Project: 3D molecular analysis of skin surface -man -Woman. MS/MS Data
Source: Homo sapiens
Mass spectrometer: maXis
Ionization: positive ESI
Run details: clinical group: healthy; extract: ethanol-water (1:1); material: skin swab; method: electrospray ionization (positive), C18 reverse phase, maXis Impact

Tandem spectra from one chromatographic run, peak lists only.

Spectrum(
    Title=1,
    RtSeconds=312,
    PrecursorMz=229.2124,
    masses=[131.109, 144.154, 147.021, 151.110, 155.143, 160.998, 161.959, 164.094, 175.120, 175.149, 177.008, 179.109, 181.120, 186.954, 188.085, 192.154, 193.184, 194.090, 197.096, 200.001, 206.029, 211.822, 215.061, 227.118],
    heights=[723, 415, 339, 554, 1000, 877, 600, 908, 323, 877, 754, 846, 692, 323, 708, 92, 477, 292, 816, 523, 646, 662, 569, 492]
)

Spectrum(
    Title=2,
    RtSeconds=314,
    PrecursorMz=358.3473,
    masses=[110.973, 112.074, 112.996, 118.085, 123.122, 132.063, 171.130, 175.133, 188.041, 189.090, 190.170, 196.108, 197.193, 211.023, 221.153, 226.273, 227.052, 234.050, 244.040, 257.071, 259.063, 267.168, 273.131, 275.197, 282.354, 294.282, 299.219, 303.069, 341.288, 348.696, 349.257, 356.205],
    heights=[855, 618, 746, 746, 837, 564, 909, 782, 418, 746, 709, 873, 964, 473, 564, 382, 800, 527, 1000, 600, 746, 728, 527, 654, 746, 800, 837, 600, 600, 728, 382, 491]
)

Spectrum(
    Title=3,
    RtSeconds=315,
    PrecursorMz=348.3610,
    masses=[113.018, 145.080, 159.113, 161.082, 161.115, 183.177, 200.178, 202.148, 215.146, 218.175, 241.068, 264.262, 268.266, 275.122, 286.284, 289.092, 291.147, 293.157, 294.276, 308.222, 315.144, 330.297, 331.185, 331.307, 332.094, 332.311, 346.088, 346.162, 346.277],
    heights=[541, 1000, 639, 262, 311, 492, 656, 590, 721, 672, 705, 557, 672, 787, 557, 623, 197, 738, 524, 410, 771, 902, 524, 508, 443, 639, 721, 754, 656]
)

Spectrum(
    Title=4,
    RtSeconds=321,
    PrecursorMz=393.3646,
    masses=[106.058, 126.057, 156.889, 158.927, 162.068, 167.105, 178.095, 179.130, 189.134, 190.096, 192.046, 202.780, 213.130, 217.106, 223.858, 268.260, 289.194, 297.177, 298.129, 335.306, 349.328, 355.278, 357.186, 357.228, 370.893, 373.254, 375.211, 377.116, 377.267, 382.239, 384.194, 391.225],
    heights=[642, 642, 474, 526, 611, 1000, 316, 642, 337, 347, 379, 442, 337, 442, 189, 505, 663, 326, 568, 526, 411, 442, 326, 368, 211, 453, 463, 295, 316, 568, 474, 400]
)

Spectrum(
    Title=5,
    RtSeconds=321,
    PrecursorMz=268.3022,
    masses=[107.054, 125.127, 137.133, 141.088, 146.825, 151.144, 152.921, 153.091, 169.056, 205.980, 218.804, 224.111, 227.079, 235.206, 242.860, 245.098, 245.120, 251.193, 256.249, 268.302],
    heights=[658, 92, 474, 566, 592, 513, 526, 500, 658, 474, 553, 539, 724, 447, 342, 684, 395, 526, 592, 1000]
)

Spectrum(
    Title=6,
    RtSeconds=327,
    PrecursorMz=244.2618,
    masses=[95.083, 114.938, 121.001, 134.984, 137.924, 146.999, 159.115, 171.104, 171.998, 183.177, 183.897, 200.142, 216.116, 225.182, 226.192, 226.215, 227.200, 227.226, 228.211, 228.831, 229.132, 229.204, 231.809, 236.199, 242.278],
    heights=[226, 253, 220, 290, 194, 210, 194, 237, 59, 290, 75, 172, 269, 215, 226, 403, 1000, 328, 398, 97, 81, 177, 242, 263, 113]
)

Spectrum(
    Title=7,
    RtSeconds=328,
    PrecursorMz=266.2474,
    masses=[87.931, 136.075, 155.141, 177.925, 190.091, 191.942, 206.135, 223.165, 264.123, 264.172],
    heights=[327, 327, 857, 306, 1000, 592, 796, 490, 551, 694]
)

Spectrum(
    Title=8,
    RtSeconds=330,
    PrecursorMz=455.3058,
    masses=[171.095, 171.140, 171.916, 175.971, 183.115, 185.121, 205.118, 211.168, 215.151, 223.096, 233.064, 237.184, 261.107, 261.194, 265.174, 266.303, 270.205, 293.207, 296.793, 311.258, 313.266, 333.200, 350.299, 351.309, 355.191, 370.946, 400.254, 413.225, 415.137, 431.250, 436.244, 437.284, 437.359, 453.205, 453.251, 453.330],
    heights=[764, 818, 873, 800, 837, 891, 964, 691, 582, 818, 582, 691, 818, 600, 800, 1000, 782, 600, 618, 618, 837, 636, 636, 746, 800, 728, 764, 782, 910, 800, 709, 673, 655, 728, 764, 728]
)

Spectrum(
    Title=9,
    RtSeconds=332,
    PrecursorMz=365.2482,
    masses=[97.106, 99.077, 124.087, 130.979, 163.157, 173.132, 187.101, 205.087, 211.865, 222.116, 231.103, 237.105, 249.143, 296.351, 302.948, 306.126, 316.895, 325.167, 325.691, 336.887, 341.145, 347.248, 348.131, 348.736, 351.227, 351.667, 353.364, 363.070, 363.217, 363.252],
    heights=[608, 722, 671, 582, 468, 557, 621, 570, 304, 431, 570, 468, 582, 316, 380, 570, 506, 519, 646, 544, 506, 380, 608, 544, 418, 418, 76, 165, 1000, 405]
)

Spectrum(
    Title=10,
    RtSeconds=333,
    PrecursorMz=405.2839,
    masses=[121.073, 131.002, 144.953, 156.092, 181.080, 191.055, 209.048, 221.174, 222.995, 224.854, 249.147, 267.162, 270.107, 270.703, 273.161, 277.202, 278.149, 283.268, 313.200, 322.274, 323.225, 337.106, 341.200, 342.193, 346.196, 360.190, 365.144, 368.666, 373.246, 384.195, 387.239, 403.166, 403.210, 403.270],
    heights=[923, 923, 1000, 750, 1000, 385, 634, 981, 1000, 884, 827, 308, 750, 961, 865, 711, 807, 731, 788, 692, 846, 654, 692, 577, 903, 750, 865, 711, 673, 288, 981, 558, 731, 731]
)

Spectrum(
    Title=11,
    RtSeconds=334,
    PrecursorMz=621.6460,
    masses=[109.107, 123.078, 191.099, 208.048, 239.067, 269.166, 287.147, 289.096, 291.150, 308.170, 309.151, 313.144, 319.198, 322.269, 323.297, 335.154, 335.182, 337.100, 353.151, 353.237, 399.005, 402.208, 404.418, 419.212, 445.266, 461.285, 468.166, 487.291, 519.802, 526.311, 551.127, 577.017, 605.327, 612.329, 618.381, 619.385],
    heights=[308, 346, 282, 397, 282, 308, 327, 301, 282, 269, 269, 269, 301, 1000, 321, 301, 423, 333, 269, 289, 327, 282, 301, 301, 269, 276, 269, 295, 346, 289, 289, 282, 289, 353, 333, 269]
)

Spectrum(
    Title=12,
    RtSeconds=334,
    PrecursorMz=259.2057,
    masses=[105.072, 117.073, 129.071, 131.009, 175.110, 186.967, 187.112, 193.126, 199.104, 215.125, 241.176, 256.992, 257.244],
    heights=[765, 863, 882, 647, 902, 765, 942, 804, 1000, 785, 667, 961, 765]
)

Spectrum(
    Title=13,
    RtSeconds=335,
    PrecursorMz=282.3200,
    masses=[94.965, 95.033, 97.102, 106.035, 131.000, 145.039, 149.130, 153.091, 157.118, 169.126, 179.140, 195.022, 211.204, 212.811, 239.002, 250.257, 252.270, 253.057, 253.278, 255.949, 258.861, 264.261, 265.246, 265.275, 266.289, 273.125, 280.138],
    heights=[675, 250, 362, 500, 275, 537, 687, 400, 625, 362, 537, 475, 675, 837, 537, 475, 1000, 312, 762, 563, 450, 987, 525, 487, 662, 487, 475]
)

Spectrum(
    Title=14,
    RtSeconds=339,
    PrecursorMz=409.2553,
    masses=[116.871, 120.996, 121.101, 138.026, 161.097, 173.082, 195.100, 205.193, 244.103, 273.184, 273.247, 275.270, 293.171, 306.133, 316.166, 321.057, 330.149, 331.264, 338.988, 341.991, 365.699, 368.242, 369.140, 370.119, 371.173, 375.221, 376.251, 382.835, 384.160, 393.274, 394.309, 398.672, 403.734, 407.223, 407.264],
    heights=[614, 1000, 657, 629, 872, 757, 543, 757, 571, 443, 514, 472, 557, 443, 586, 729, 643, 386, 586, 457, 600, 543, 686, 586, 443, 586, 757, 371, 715, 457, 557, 500, 886, 686, 543]
)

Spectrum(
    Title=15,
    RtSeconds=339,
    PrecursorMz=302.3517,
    masses=[100.932, 137.096, 141.945, 171.042, 173.056, 184.143, 196.075, 196.144, 219.043, 225.173, 229.042, 231.173, 240.262, 243.183, 246.231, 248.990, 252.265, 253.269, 254.277, 257.126, 266.272, 267.191, 282.280, 283.280, 284.103, 284.217, 284.293, 287.197, 289.312],
    heights=[179, 85, 179, 25, 194, 139, 303, 50, 214, 204, 199, 154, 199, 229, 134, 194, 184, 229, 199, 45, 114, 234, 1000, 174, 99, 189, 682, 104, 134]
)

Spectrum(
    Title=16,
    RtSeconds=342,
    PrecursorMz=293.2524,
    masses=[107.087, 135.116, 160.131, 160.161, 160.991, 161.135, 161.974, 205.053, 219.149, 231.745, 235.132, 249.188, 252.241, 253.269, 273.210, 275.049, 277.215, 278.137, 291.113, 291.186, 291.259],
    heights=[336, 410, 1000, 123, 229, 279, 82, 385, 475, 353, 328, 287, 172, 115, 320, 418, 271, 148, 402, 369, 303]
)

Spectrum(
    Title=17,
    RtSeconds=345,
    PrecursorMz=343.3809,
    masses=[103.953, 121.101, 126.943, 127.116, 135.039, 139.008, 145.101, 169.105, 182.924, 190.019, 231.127, 240.231, 245.154, 249.222, 255.228, 255.306, 256.233, 271.755, 281.095, 282.276, 283.177, 284.280, 294.982, 301.067, 303.125, 306.286, 308.204, 323.117, 323.185, 326.302, 327.201, 327.251, 327.311, 328.249, 341.207, 341.248],
    heights=[109, 95, 104, 144, 78, 99, 106, 85, 104, 104, 73, 213, 99, 97, 317, 147, 99, 64, 104, 1000, 121, 215, 78, 116, 137, 92, 102, 64, 97, 156, 92, 76, 149, 73, 99, 92]
)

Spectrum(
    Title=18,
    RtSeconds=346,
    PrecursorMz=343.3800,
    masses=[86.008, 105.070, 107.083, 126.945, 183.131, 206.223, 207.139, 211.058, 249.216, 250.254, 255.229, 256.239, 273.250, 282.278, 283.283, 285.248, 287.238, 301.060, 301.163, 305.249, 308.285, 309.261, 321.770, 325.231, 326.306, 327.241, 340.212, 341.194],
    heights=[63, 217, 222, 159, 159, 106, 169, 275, 169, 150, 357, 169, 68, 1000, 415, 77, 261, 188, 188, 227, 193, 111, 82, 237, 242, 179, 97, 329]
)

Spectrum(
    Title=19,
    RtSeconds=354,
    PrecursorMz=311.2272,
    masses=[97.065, 109.100, 123.083, 140.043, 177.056, 199.034, 201.147, 207.178, 222.969, 225.080, 225.221, 232.276, 237.123, 238.956, 249.181, 249.829, 255.100, 260.044, 260.176, 263.192, 266.282, 266.948, 273.211, 275.198, 295.216, 296.105, 296.290, 298.916, 309.210],
    heights=[382, 250, 316, 353, 375, 272, 294, 257, 110, 309, 441, 257, 250, 265, 257, 213, 235, 331, 118, 279, 294, 177, 375, 257, 368, 331, 1000, 235, 162]
)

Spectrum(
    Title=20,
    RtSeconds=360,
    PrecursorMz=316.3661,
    masses=[78.023, 95.083, 97.104, 106.045, 106.984, 107.040, 123.114, 144.190, 151.010, 178.941, 193.187, 199.073, 201.089, 203.024, 217.194, 231.112, 234.105, 254.284, 255.189, 255.234, 265.149, 268.288, 268.318, 273.987, 279.276, 280.296, 285.201, 294.303, 296.299, 297.322, 298.160, 298.308, 299.271, 299.311, 300.324, 307.172],
    heights=[100, 89, 132, 127, 120, 114, 111, 73, 89, 64, 89, 98, 95, 86, 123, 132, 130, 107, 68, 107, 100, 89, 82, 82, 70, 100, 64, 91, 150, 91, 102, 1000, 102, 227, 107, 89]
)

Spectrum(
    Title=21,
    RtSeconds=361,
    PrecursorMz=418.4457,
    masses=[127.037, 154.080, 163.157, 171.098, 174.068, 207.125, 214.087, 227.214, 267.282, 279.227, 311.196, 312.327, 313.175, 313.330, 313.891, 337.216, 341.160, 345.763, 357.149, 357.175, 373.185, 379.171, 379.198, 398.401, 399.300, 400.235, 400.391, 401.227, 401.275, 402.132, 415.263, 416.254, 416.729],
    heights=[308, 739, 800, 569, 369, 754, 816, 939, 754, 415, 616, 508, 600, 492, 723, 554, 492, 770, 662, 585, 647, 754, 662, 569, 923, 462, 1000, 492, 477, 539, 631, 539, 647]
)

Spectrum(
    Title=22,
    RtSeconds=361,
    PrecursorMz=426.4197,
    masses=[104.101, 115.036, 120.151, 123.083, 135.120, 136.979, 151.093, 181.125, 204.925, 223.141, 273.997, 276.990, 283.181, 291.194, 294.163, 297.068, 307.259, 308.219, 308.291, 309.299, 313.246, 323.221, 335.151, 343.653, 357.183, 387.083, 389.294, 391.252, 409.778, 410.173, 410.258, 411.258, 424.262, 424.342, 424.414],
    heights=[294, 387, 496, 345, 294, 311, 218, 395, 143, 395, 294, 244, 420, 294, 353, 260, 244, 303, 546, 260, 328, 151, 303, 336, 328, 353, 328, 168, 479, 269, 294, 126, 303, 1000, 412]
)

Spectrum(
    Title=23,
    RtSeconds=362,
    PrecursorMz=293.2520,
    masses=[100.092, 119.086, 133.104, 142.122, 152.073, 153.123, 160.128, 160.956, 161.120, 161.145, 171.912, 174.986, 185.097, 191.094, 191.135, 195.073, 206.901, 217.946, 218.137, 232.061, 233.062, 242.136, 253.143, 254.138, 275.161, 275.194, 276.123, 277.214, 279.942, 291.194, 291.236],
    heights=[313, 328, 305, 281, 109, 281, 430, 102, 117, 86, 172, 258, 102, 289, 313, 352, 141, 133, 391, 375, 328, 320, 313, 313, 250, 289, 203, 344, 47, 1000, 344]
)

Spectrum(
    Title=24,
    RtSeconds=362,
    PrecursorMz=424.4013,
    masses=[92.898, 115.032, 174.013, 193.121, 207.136, 227.178, 233.074, 251.092, 293.212, 296.335, 302.256, 305.156, 320.205, 321.125, 340.212, 355.162, 356.161, 357.149, 369.129, 370.974, 379.269, 383.139, 385.159, 389.263, 397.731, 412.264, 421.059, 421.729, 422.240, 422.313],
    heights=[676, 746, 591, 591, 535, 549, 746, 479, 690, 479, 127, 437, 634, 634, 732, 507, 437, 479, 1000, 84, 606, 310, 225, 437, 549, 549, 352, 282, 902, 380]
)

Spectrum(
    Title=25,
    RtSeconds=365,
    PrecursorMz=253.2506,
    masses=[111.143, 123.103, 123.118, 133.106, 139.004, 151.145, 193.055, 193.154, 193.971, 207.214, 218.197, 219.208, 223.118, 236.208, 237.222, 237.249, 251.137],
    heights=[640, 180, 770, 426, 525, 623, 640, 902, 492, 1000, 640, 672, 885, 475, 738, 721, 541]
)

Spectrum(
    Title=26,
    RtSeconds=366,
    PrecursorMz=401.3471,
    masses=[132.096, 133.047, 133.161, 139.084, 145.097, 147.062, 147.111, 151.145, 154.924, 154.981, 171.138, 189.121, 214.796, 255.168, 264.849, 279.065, 283.262, 290.940, 295.250, 296.290, 297.294, 298.222, 298.301, 319.221, 334.056, 346.386, 355.152, 359.150, 359.965, 363.257, 368.312, 375.195, 383.326, 399.207, 399.353, 401.344],
    heights=[445, 630, 554, 500, 1000, 391, 489, 619, 424, 402, 543, 434, 369, 500, 380, 391, 391, 391, 413, 891, 848, 500, 391, 663, 359, 478, 391, 434, 478, 402, 521, 565, 391, 565, 554, 511]
)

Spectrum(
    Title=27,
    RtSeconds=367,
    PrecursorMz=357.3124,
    masses=[111.080, 147.118, 165.087, 189.014, 209.058, 214.065, 219.960, 239.197, 241.168, 244.135, 247.235, 263.225, 269.069, 275.198, 283.259, 293.117, 314.191, 315.180, 315.678, 321.233, 327.184, 332.200, 338.351, 339.259, 339.347, 343.152, 349.720, 352.658, 355.155, 355.237],
    heights=[205, 123, 173, 191, 214, 145, 150, 123, 241, 195, 127, 159, 182, 159, 177, 209, 150, 164, 173, 173, 200, 173, 286, 177, 191, 154, 177, 227, 1000, 205]
)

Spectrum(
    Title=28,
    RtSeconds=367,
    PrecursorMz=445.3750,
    masses=[84.875, 105.855, 124.079, 126.064, 147.079, 153.172, 169.963, 175.013, 181.083, 200.117, 231.034, 238.096, 254.993, 308.870, 309.202, 311.808, 336.713, 341.120, 349.865, 358.192, 361.212, 376.237, 385.125, 385.914, 388.126, 389.228, 406.218, 410.308, 415.252, 418.699, 427.277, 428.306, 442.218, 443.198, 443.289, 443.685],
    heights=[687, 594, 750, 594, 703, 1000, 781, 641, 672, 578, 672, 860, 735, 625, 687, 687, 672, 828, 812, 672, 828, 781, 672, 641, 609, 625, 812, 641, 594, 625, 578, 641, 609, 703, 641, 578]
)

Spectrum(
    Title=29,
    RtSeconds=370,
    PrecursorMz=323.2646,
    masses=[100.990, 127.943, 133.099, 139.110, 163.109, 175.057, 219.099, 219.170, 251.196, 276.226, 300.670, 319.042, 321.236, 323.267],
    heights=[367, 714, 204, 775, 1000, 796, 775, 572, 714, 632, 877, 959, 918, 347]
)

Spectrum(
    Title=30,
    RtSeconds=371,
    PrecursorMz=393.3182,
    masses=[107.966, 134.933, 150.136, 178.120, 184.084, 209.112, 213.154, 227.107, 237.133, 242.123, 245.149, 255.991, 281.106, 283.151, 289.946, 293.215, 295.221, 300.184, 304.162, 311.122, 324.221, 332.185, 333.179, 334.161, 351.161, 354.143, 354.263, 357.405, 358.949, 359.209, 371.131, 375.229, 375.287, 377.210, 377.322, 391.252],
    heights=[726, 1000, 645, 678, 371, 661, 823, 548, 565, 710, 984, 403, 548, 726, 387, 693, 806, 468, 823, 565, 387, 645, 613, 855, 532, 629, 371, 452, 355, 468, 693, 548, 565, 436, 806, 791]
)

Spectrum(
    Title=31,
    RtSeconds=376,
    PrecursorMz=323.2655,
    masses=[120.887, 159.125, 176.154, 183.992, 209.938, 227.983, 241.136, 247.228, 257.189, 262.157, 263.228, 267.149, 271.237, 281.169, 286.203, 294.177, 302.201, 304.228, 305.246, 307.266, 319.134, 321.203, 321.238],
    heights=[308, 361, 346, 436, 353, 278, 271, 173, 241, 353, 308, 391, 241, 323, 241, 225, 323, 271, 90, 286, 188, 165, 1000]
)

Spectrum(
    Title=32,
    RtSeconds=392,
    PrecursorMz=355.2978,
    masses=[119.084, 133.892, 136.114, 141.097, 153.091, 166.062, 194.936, 211.177, 238.071, 239.205, 251.243, 279.233, 292.193, 309.326, 310.322, 312.031, 313.284, 314.303, 315.235, 317.189, 322.256, 329.191, 331.307, 335.180, 338.349, 353.229, 353.263, 353.348, 353.678],
    heights=[195, 195, 169, 143, 229, 182, 190, 147, 234, 177, 164, 117, 147, 151, 130, 121, 212, 216, 169, 208, 117, 203, 69, 151, 156, 182, 134, 1000, 69]
)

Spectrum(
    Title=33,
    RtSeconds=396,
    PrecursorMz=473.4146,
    masses=[119.012, 167.090, 171.103, 221.180, 226.126, 228.199, 238.193, 265.155, 278.943, 279.233, 292.155, 293.177, 300.842, 334.189, 336.167, 355.195, 373.203, 385.185, 394.209, 395.166, 395.281, 398.214, 405.238, 409.311, 414.282, 415.344, 416.208, 424.766, 425.213, 437.334, 438.721, 441.267, 458.092, 466.277, 470.299, 471.254],
    heights=[815, 738, 600, 769, 1000, 554, 815, 723, 615, 692, 554, 615, 677, 554, 615, 600, 769, 723, 523, 692, 615, 615, 662, 784, 585, 631, 523, 923, 585, 554, 692, 569, 585, 831, 615, 600]
)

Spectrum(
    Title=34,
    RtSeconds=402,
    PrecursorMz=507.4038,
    masses=[86.889, 109.061, 111.042, 115.056, 142.068, 165.089, 171.070, 171.098, 178.106, 207.099, 233.065, 243.118, 245.137, 255.240, 284.271, 303.129, 309.199, 328.203, 337.092, 358.236, 380.211, 404.222, 404.402, 417.745, 423.250, 451.451, 453.221, 467.804, 468.283, 469.204, 469.297, 483.297, 495.266, 500.025, 505.294, 505.344],
    heights=[454, 417, 398, 426, 463, 519, 389, 435, 389, 509, 723, 509, 426, 408, 454, 435, 408, 398, 398, 408, 398, 500, 417, 473, 473, 408, 445, 408, 834, 408, 491, 556, 417, 574, 927, 1000]
)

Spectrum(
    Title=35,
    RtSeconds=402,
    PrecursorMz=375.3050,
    masses=[95.048, 133.087, 140.037, 140.076, 207.179, 228.283, 245.136, 266.827, 271.152, 280.175, 294.788, 297.250, 300.877, 301.309, 318.196, 333.141, 334.168, 336.212, 341.215, 349.149, 354.735, 362.225, 367.185, 372.720, 373.265, 373.346],
    heights=[623, 836, 754, 393, 640, 508, 574, 771, 607, 590, 836, 672, 771, 738, 1000, 836, 607, 836, 640, 656, 311, 672, 590, 426, 640, 525]
)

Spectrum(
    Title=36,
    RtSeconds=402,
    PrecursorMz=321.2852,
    masses=[137.131, 151.098, 151.157, 171.135, 188.126, 189.063, 232.251, 241.220, 265.259, 267.153, 275.197, 283.114, 283.272, 285.247, 286.233, 307.248, 308.037, 319.060, 319.227, 319.689],
    heights=[488, 375, 212, 425, 262, 500, 513, 763, 350, 575, 675, 375, 400, 1000, 500, 212, 513, 125, 475, 225]
)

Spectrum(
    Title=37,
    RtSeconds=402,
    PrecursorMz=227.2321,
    masses=[95.083, 109.103, 111.126, 114.097, 115.079, 121.062, 121.097, 125.098, 131.089, 135.113, 137.098, 137.131, 139.119, 149.128, 150.140, 153.123, 157.118, 163.142, 165.092, 167.149, 167.180, 171.088, 184.956, 186.957, 186.989, 189.227, 191.179, 192.183, 197.071, 197.105, 200.979, 208.151, 209.189, 210.036, 215.128, 224.090],
    heights=[338, 523, 477, 315, 238, 308, 362, 323, 408, 577, 69, 300, 323, 338, 400, 269, 269, 231, 338, 261, 362, 369, 200, 362, 392, 362, 1000, 423, 315, 285, 200, 200, 854, 92, 415, 477]
)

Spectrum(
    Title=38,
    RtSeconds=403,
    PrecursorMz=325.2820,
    masses=[119.852, 131.004, 151.117, 160.075, 171.117, 172.883, 177.032, 184.075, 199.101, 211.211, 221.852, 228.139, 239.150, 269.084, 271.158, 272.181, 277.213, 281.212, 283.261, 284.693, 284.794, 285.171, 289.109, 300.183, 306.276, 307.269, 322.213, 322.324, 323.154, 323.221, 323.258, 323.350],
    heights=[719, 672, 734, 734, 766, 688, 656, 875, 969, 891, 1000, 812, 688, 797, 656, 781, 781, 688, 844, 656, 828, 688, 781, 781, 844, 656, 797, 766, 641, 907, 781, 766]
)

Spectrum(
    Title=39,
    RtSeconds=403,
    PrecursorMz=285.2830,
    masses=[111.115, 151.144, 157.113, 160.131, 167.144, 175.154, 177.164, 180.183, 186.108, 188.060, 195.172, 207.210, 211.200, 222.137, 223.200, 229.216, 229.258, 247.237, 248.252, 257.256, 265.210, 266.158],
    heights=[760, 480, 620, 660, 860, 820, 860, 740, 240, 380, 700, 680, 720, 840, 840, 580, 300, 1000, 820, 580, 720, 760]
)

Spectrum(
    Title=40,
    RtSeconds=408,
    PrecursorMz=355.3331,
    masses=[98.085, 109.098, 121.101, 135.002, 153.095, 163.167, 173.129, 209.117, 229.029, 244.217, 247.221, 260.966, 261.232, 266.070, 281.258, 293.218, 300.877, 308.341, 312.133, 313.285, 314.294, 315.147, 315.189, 318.008, 319.183, 331.305, 332.301, 333.669, 338.332, 339.349, 347.233, 353.169, 353.229, 353.271, 353.356, 353.382],
    heights=[500, 640, 337, 349, 570, 616, 535, 616, 384, 1000, 302, 361, 512, 710, 640, 395, 326, 582, 500, 663, 535, 384, 605, 291, 256, 721, 454, 349, 640, 279, 710, 361, 407, 454, 279, 233]
)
